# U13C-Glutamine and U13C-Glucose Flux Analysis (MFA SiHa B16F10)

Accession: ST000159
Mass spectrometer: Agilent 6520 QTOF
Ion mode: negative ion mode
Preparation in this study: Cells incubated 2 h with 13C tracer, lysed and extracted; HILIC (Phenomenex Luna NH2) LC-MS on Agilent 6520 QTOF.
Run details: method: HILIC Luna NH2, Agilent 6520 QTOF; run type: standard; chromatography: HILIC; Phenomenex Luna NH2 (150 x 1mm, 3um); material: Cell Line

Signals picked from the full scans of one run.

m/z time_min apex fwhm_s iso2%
542.970 17.90 1.1e3 20 -
358.227 17.90 1.1e3 10 -
364.989 17.90 1.1e3 18 -
525.683 17.90 1.1e3 5 -
438.731 17.90 1.0e3 9 -
637.326 17.90 1.0e3 12 -
197.011 17.90 9.5e2 16 -
171.106 17.92 2.0e3 8 -
353.177 17.92 1.9e3 18 -
359.204 17.92 1.8e3 18 -
217.104 17.92 1.8e3 21 -
518.972 17.92 1.7e3 22 -
201.108 17.92 1.7e3 13 -
296.833 17.92 1.6e3 14 -
368.976 17.92 1.4e3 18 -
247.118 17.92 1.4e3 12 -
333.170 17.92 1.4e3 17 -
332.986 17.92 1.4e3 16 -
125.100 17.92 1.3e3 9 -
401.199 17.92 1.3e3 9 -
421.979 17.92 1.3e3 19 -
402.982 17.92 1.2e3 7 -
473.230 17.92 1.2e3 10 -
231.085 17.92 1.1e3 20 -
304.985 17.92 1.0e3 8 -
637.315 17.92 9.9e2 16 -
351.976 17.92 9.9e2 12 -
651.341 17.93 2.3e3 30 -
374.974 17.93 2.3e3 16 -
379.213 17.93 2.2e3 22 -
382.981 17.93 1.9e3 16 -
300.831 17.93 1.9e3 8 -
666.360 17.93 1.8e3 30 -
652.931 17.93 1.8e3 10 -
335.184 17.93 1.6e3 11 -
447.225 17.93 1.5e3 14 -
418.213 17.93 1.5e3 15 -
382.169 17.93 1.4e3 23 -
315.848 17.93 1.3e3 10 -
478.775 17.93 1.3e3 8 -
309.123 17.93 1.1e3 10 -
397.805 17.93 1.1e3 7 -
520.693 17.93 1.1e3 10 -
215.123 17.95 2.4e3 17 -
442.979 17.95 2.3e3 17 -
552.920 17.95 2.2e3 9 -
409.198 17.95 2.2e3 32 -
586.936 17.95 2.0e3 19 -
636.937 17.95 2.0e3 18 -
433.231 17.95 1.8e3 21 -
391.188 17.95 1.4e3 13 -
299.831 17.95 1.3e3 15 -
361.177 17.95 1.2e3 8 -
221.088 17.95 1.2e3 12 -
634.961 17.95 1.1e3 23 -
702.933 17.95 9.4e2 11 -
828.944 17.97 2.3e3 18 -
219.866 17.97 1.9e3 33 -
218.991 17.97 1.9e3 18 -
778.946 17.97 1.8e3 15 -
267.094 17.97 1.6e3 25 -
373.204 17.97 1.5e3 9 -
540.969 17.97 1.5e3 22 -
177.039 17.97 1.4e3 5 -
93.000 17.97 1.4e3 17 -
425.177 17.97 1.1e3 7 -
878.937 17.98 1.8e3 15 -
216.867 17.98 1.6e3 35 -
315.532 17.98 1.5e3 17 -
502.972 17.98 1.3e3 9 -
259.118 17.98 1.3e3 19 -
298.836 17.98 1.2e3 7 -
347.145 17.98 1.1e3 12 -
170.998 17.98 1.1e3 12 -
435.919 17.98 9.8e2 12 -
96.965 18.00 1.8e3 23 -
289.984 18.00 1.8e3 7 -
374.978 18.00 1.7e3 14 -
282.047 18.00 1.1e3 15 -
441.201 18.00 1.0e3 9 -
956.977 18.00 9.5e2 16 -
299.836 18.02 1.3e3 6 -
332.683 18.02 1.3e3 15 -
256.856 18.02 1.2e3 10 -
352.988 18.02 1.2e3 5 -
281.994 18.02 9.6e2 7 -
416.786 18.03 1.8e3 16 -
403.206 18.03 1.7e3 11 -
219.864 18.03 1.6e3 18 -
224.866 18.03 1.4e3 20 -
387.214 18.03 1.3e3 10 -
192.072 18.03 1.2e3 9 -
261.128 18.03 1.1e3 14 -
383.171 18.03 1.1e3 10 -
667.352 18.03 1.1e3 16 -
395.811 18.05 2.0e3 8 -
336.818 18.05 1.6e3 13 -
255.238 18.05 1.3e3 14 -
449.901 18.05 1.1e3 13 -
410.783 18.05 1.1e3 11 -
